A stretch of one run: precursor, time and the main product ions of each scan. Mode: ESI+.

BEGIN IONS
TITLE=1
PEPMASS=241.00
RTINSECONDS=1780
75.0280 5
81.0710 5
119.9870 6
131.8553 6
213.9933 23
223.9768 11
232.0041 12
241.0040 100
END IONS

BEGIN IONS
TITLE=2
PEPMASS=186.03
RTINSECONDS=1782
58.9261 6
76.9444 7
77.0442 7
83.0862 12
86.0508 8
88.0224 100
163.0185 61
181.0290 41
END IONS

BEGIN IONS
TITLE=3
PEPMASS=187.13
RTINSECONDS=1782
50.0778 2
55.0245 2
59.9911 3
83.0864 17
88.0224 100
121.1522 3
136.0683 3
148.9687 3
163.0183 3
174.1708 3
187.1268 40
END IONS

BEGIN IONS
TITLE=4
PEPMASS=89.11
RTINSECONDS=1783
70.0660 59
71.0693 6
72.0453 60
72.0817 100
END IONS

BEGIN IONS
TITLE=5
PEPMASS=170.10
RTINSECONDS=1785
55.9599 5
67.0105 5
72.0453 68
89.0718 100
170.0966 70
END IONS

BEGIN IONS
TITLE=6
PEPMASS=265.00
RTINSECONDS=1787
71.9543 3
146.0507 4
223.9766 42
241.9879 100
256.0037 17
265.0037 78
END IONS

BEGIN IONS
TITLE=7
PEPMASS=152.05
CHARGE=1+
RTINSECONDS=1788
58.0662 35
59.0740 44
67.1815 2
141.3840 3
152.0476 100
END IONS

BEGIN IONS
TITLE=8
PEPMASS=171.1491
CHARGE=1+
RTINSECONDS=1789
72.0454 45
83.0864 12
89.0717 100
171.1496 62
END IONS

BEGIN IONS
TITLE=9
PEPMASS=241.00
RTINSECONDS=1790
115.1283 4
125.9236 5
213.9933 30
232.0028 8
241.0040 100
END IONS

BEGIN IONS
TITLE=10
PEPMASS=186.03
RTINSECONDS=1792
83.0862 9
88.0223 100
124.0633 6
163.0186 75
181.0293 37
END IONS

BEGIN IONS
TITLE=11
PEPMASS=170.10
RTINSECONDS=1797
72.0453 65
73.9778 6
89.0717 100
118.1391 8
170.0965 73
END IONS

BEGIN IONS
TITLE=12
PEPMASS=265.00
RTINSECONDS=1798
107.9710 3
223.9767 30
241.9878 100
256.0036 28
END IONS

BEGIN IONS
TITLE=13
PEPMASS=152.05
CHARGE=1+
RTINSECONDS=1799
55.1131 2
58.0662 35
59.0741 43
152.0476 100
END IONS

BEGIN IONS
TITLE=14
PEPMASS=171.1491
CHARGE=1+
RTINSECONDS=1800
57.9335 2
72.0453 56
83.0865 5
89.0718 100
171.1494 74
END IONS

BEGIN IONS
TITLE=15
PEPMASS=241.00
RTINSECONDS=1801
63.9892 16
69.9955 21
156.0478 23
213.9932 100
214.2415 22
223.9769 36
232.0037 42
END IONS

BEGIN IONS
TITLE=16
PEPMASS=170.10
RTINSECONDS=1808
72.0453 52
83.0141 5
83.0862 8
89.0716 100
170.0967 63
END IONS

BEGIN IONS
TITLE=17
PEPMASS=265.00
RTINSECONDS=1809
113.9931 4
114.0013 5
212.8317 5
223.9763 38
241.9877 100
256.0043 25
265.0039 83
END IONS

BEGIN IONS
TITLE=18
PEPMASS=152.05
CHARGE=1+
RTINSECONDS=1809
58.0662 36
59.0740 40
108.9889 2
109.1282 2
152.0477 100
END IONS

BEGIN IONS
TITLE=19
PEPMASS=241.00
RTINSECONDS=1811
147.0000 6
213.9935 20
223.9781 8
232.0033 24
241.0038 100
END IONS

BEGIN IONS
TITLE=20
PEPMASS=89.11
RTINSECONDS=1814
69.9997 2
70.0661 63
72.0454 55
72.0817 100
END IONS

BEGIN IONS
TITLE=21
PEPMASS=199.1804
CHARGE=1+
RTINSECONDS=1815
51.9935 2
60.9590 2
69.0708 19
74.0973 100
100.0763 28
111.1175 22
167.9383 3
199.1810 20
END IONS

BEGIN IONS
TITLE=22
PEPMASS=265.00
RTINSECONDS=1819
97.0893 4
223.9772 27
241.9878 100
251.8102 5
256.0031 21
END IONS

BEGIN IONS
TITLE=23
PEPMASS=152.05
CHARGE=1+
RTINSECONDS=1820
50.9899 2
58.0662 28
59.0740 37
60.0776 2
152.0477 100
END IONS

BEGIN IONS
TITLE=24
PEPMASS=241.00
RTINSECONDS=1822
150.9420 5
191.0546 6
213.9939 25
223.9755 7
232.0034 22
241.0037 100
END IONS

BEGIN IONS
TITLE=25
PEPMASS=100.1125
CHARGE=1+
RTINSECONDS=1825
55.0553 39
56.9657 10
59.0614 64
83.0863 100
100.1127 9
END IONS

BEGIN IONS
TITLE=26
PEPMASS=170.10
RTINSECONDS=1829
62.9905 4
72.0173 5
72.0453 53
89.0717 100
170.0967 55
END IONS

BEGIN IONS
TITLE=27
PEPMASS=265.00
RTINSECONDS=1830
223.9776 34
241.9881 100
256.0038 31
END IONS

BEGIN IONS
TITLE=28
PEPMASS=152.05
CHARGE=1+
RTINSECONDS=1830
58.0661 31
59.0740 45
61.0291 2
64.0318 2
77.9463 2
110.0586 2
152.0476 100
END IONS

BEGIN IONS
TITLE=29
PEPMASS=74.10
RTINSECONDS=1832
51.2588 2
55.6893 2
58.2833 2
74.0973 100
END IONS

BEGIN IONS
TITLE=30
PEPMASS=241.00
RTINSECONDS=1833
51.9569 4
58.9622 5
132.8565 6
199.2437 6
213.9929 28
223.9780 9
232.0036 13
241.0040 100
END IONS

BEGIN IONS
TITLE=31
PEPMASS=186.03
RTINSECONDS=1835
56.9600 5
85.0095 6
88.0224 100
152.0736 5
163.0186 51
181.0291 38
END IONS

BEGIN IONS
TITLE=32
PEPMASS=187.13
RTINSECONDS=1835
83.0863 15
88.0223 100
98.0694 3
105.0486 4
187.1267 40
END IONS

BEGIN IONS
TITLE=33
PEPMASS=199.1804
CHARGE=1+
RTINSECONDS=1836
69.0708 24
74.0973 100
95.0613 3
100.0766 28
111.1175 17
129.9662 3
175.9864 5
199.1814 15
END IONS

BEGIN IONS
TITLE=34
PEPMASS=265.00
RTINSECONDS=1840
223.9775 40
234.2458 5
235.7910 5
241.9879 100
249.9488 4
256.0037 30
265.0037 76
END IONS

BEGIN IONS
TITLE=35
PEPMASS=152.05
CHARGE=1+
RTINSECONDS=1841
58.0662 31
59.0740 43
69.9892 2
69.9932 2
134.0598 2
152.0477 100
END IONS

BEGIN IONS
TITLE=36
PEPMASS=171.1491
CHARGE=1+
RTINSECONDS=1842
72.0453 46
83.0864 6
89.0717 100
171.1496 80
END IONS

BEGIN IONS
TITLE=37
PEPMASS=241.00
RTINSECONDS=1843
52.0800 4
76.0317 7
81.9595 5
187.1191 6
213.9926 29
223.9780 9
232.0032 23
241.0037 100
END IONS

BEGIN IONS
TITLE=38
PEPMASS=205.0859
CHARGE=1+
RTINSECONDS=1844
57.0709 12
64.1818 5
74.8411 5
116.0534 26
149.0239 100
END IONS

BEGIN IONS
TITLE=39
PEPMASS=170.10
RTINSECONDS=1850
72.0454 49
89.0718 100
93.0587 5
170.0969 64
END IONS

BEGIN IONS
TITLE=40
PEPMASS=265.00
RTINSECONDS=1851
218.0077 4
223.9776 32
241.9882 100
256.0034 22
265.0038 71
END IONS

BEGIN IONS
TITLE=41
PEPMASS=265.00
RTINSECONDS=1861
81.1023 5
145.0907 5
177.8009 6
191.0851 6
223.9773 37
233.9550 6
241.9887 100
256.0033 28
END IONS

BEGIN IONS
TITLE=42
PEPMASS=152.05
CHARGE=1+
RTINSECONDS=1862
58.0662 32
59.0741 39
129.1474 2
152.0478 100
END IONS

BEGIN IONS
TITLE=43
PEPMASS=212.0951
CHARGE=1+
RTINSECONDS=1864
56.9405 3
88.0765 18
90.0924 16
148.1704 4
212.0958 100
END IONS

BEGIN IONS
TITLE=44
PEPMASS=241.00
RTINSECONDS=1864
122.9955 50
147.0173 73
165.8105 51
194.7913 62
213.9933 100
236.9816 63
END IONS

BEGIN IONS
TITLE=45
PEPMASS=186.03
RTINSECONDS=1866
61.0310 6
78.0801 6
88.0224 100
127.1451 7
128.9543 7
145.0095 8
163.0187 76
181.0291 44
END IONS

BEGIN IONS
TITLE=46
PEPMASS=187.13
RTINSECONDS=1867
54.0289 3
79.1042 3
83.0863 17
88.0223 100
163.0183 8
187.1269 39
END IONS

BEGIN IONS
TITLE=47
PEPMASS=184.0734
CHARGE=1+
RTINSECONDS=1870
60.0816 9
86.0972 53
124.9999 11
184.0738 100
END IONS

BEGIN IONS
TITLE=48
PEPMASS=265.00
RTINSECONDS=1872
107.0253 5
122.9387 4
212.8415 6
215.7895 5
223.9774 36
241.9880 100
251.1898 5
253.0107 5
256.0036 24
265.0034 70
END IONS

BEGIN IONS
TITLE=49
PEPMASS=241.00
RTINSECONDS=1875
93.9891 52
205.8420 50
213.9925 100
232.0025 88
END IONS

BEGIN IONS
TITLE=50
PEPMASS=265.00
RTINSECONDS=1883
212.8379 6
223.9777 44
241.9882 100
250.8002 7
256.0034 31
END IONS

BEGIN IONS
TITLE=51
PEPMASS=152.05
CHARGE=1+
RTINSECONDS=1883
58.0661 34
59.0740 34
131.0012 2
152.0476 100
END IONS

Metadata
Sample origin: Caulobacter_sp
Instrument: Q Exactive
Preparation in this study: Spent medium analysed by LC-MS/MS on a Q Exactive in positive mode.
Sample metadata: strain: URHA0033; treatment: bacterial isolate incubation in plant exudates; material: spent medium; method: Q Exactive, positive mode, LC-MS/MS
Title: Avena isolates exudates uptake
Keywords: Avena, isolates, exudates, uptake
Accession: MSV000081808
